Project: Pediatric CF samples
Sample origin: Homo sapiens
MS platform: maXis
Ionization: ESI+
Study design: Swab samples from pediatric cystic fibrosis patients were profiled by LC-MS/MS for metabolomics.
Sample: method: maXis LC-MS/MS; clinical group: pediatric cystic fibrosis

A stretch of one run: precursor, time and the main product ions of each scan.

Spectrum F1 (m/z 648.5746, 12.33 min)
255.2309 -- 121, 256.2328 -- 57, 283.2639 -- 75, 337.1030 -- 999, 338.1076 -- 116

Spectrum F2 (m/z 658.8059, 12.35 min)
117.0901 -- 339, 175.1325 -- 186, 233.1734 -- 538, 309.2779 -- 999, 310.2786 -- 206, 447.2846 -- 192, 564.3773 -- 144, 587.4569 -- 646, 588.4681 -- 637, 589.4741 -- 148

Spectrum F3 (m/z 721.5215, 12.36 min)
227.2000 -- 194, 281.2444 -- 248, 309.2792 -- 186, 467.3028 -- 135, 587.4617 -- 570, 588.4660 -- 277, 609.3960 -- 509, 667.4504 -- 111, 719.5623 -- 141, 721.5184 -- 999

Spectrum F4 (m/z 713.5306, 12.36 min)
309.2783 -- 164, 401.2272 -- 999, 402.2294 -- 147, 587.4557 -- 305, 588.4597 -- 150, 709.5548 -- 157, 710.5434 -- 215, 711.5374 -- 257, 711.6110 -- 148, 713.5314 -- 470

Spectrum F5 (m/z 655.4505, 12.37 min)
309.2796 -- 168, 337.1024 -- 441, 338.1053 -- 313, 339.1113 -- 75, 369.2346 -- 128, 587.4647 -- 999, 588.4687 -- 383, 589.4651 -- 135, 652.5535 -- 63, 653.5286 -- 558

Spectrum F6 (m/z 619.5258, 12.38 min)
165.0887 -- 24, 209.1055 -- 34, 264.2005 -- 25, 305.1624 -- 31, 307.0927 -- 25, 309.2828 -- 71, 333.1986 -- 63, 334.2071 -- 25, 617.4931 -- 72, 619.5231 -- 999

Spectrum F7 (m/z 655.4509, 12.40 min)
309.2748 -- 142, 337.1064 -- 314, 338.1067 -- 372, 339.1062 -- 88, 369.2404 -- 92, 587.4626 -- 999, 588.4667 -- 460, 621.4221 -- 81, 652.5598 -- 169, 653.5307 -- 930

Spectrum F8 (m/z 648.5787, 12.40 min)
255.2320 -- 230, 283.2622 -- 84, 297.2794 -- 46, 337.1050 -- 999, 338.1104 -- 147

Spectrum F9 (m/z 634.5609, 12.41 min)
89.0630 -- 64, 195.1252 -- 62, 227.1983 -- 127, 255.2305 -- 613, 283.2637 -- 999, 284.2655 -- 342, 286.2496 -- 63, 319.2116 -- 63, 365.1383 -- 78, 631.4882 -- 137

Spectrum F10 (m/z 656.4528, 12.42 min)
175.1348 -- 73, 233.1707 -- 75, 309.2781 -- 223, 337.0975 -- 79, 505.3285 -- 60, 587.4625 -- 999, 588.4636 -- 475, 589.4727 -- 79, 653.5316 -- 521, 654.5348 -- 321

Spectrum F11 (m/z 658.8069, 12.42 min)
117.0898 -- 173, 175.1307 -- 381, 233.1736 -- 419, 283.2597 -- 232, 291.2162 -- 206, 309.2778 -- 899, 447.2921 -- 259, 587.4643 -- 890, 588.4620 -- 999, 589.4717 -- 215

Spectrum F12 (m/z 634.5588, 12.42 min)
227.1988 -- 641, 228.2052 -- 141, 255.2311 -- 877, 256.2356 -- 211, 283.2599 -- 999, 284.2653 -- 432, 285.2646 -- 126, 347.2183 -- 148, 631.4780 -- 114, 634.5562 -- 170
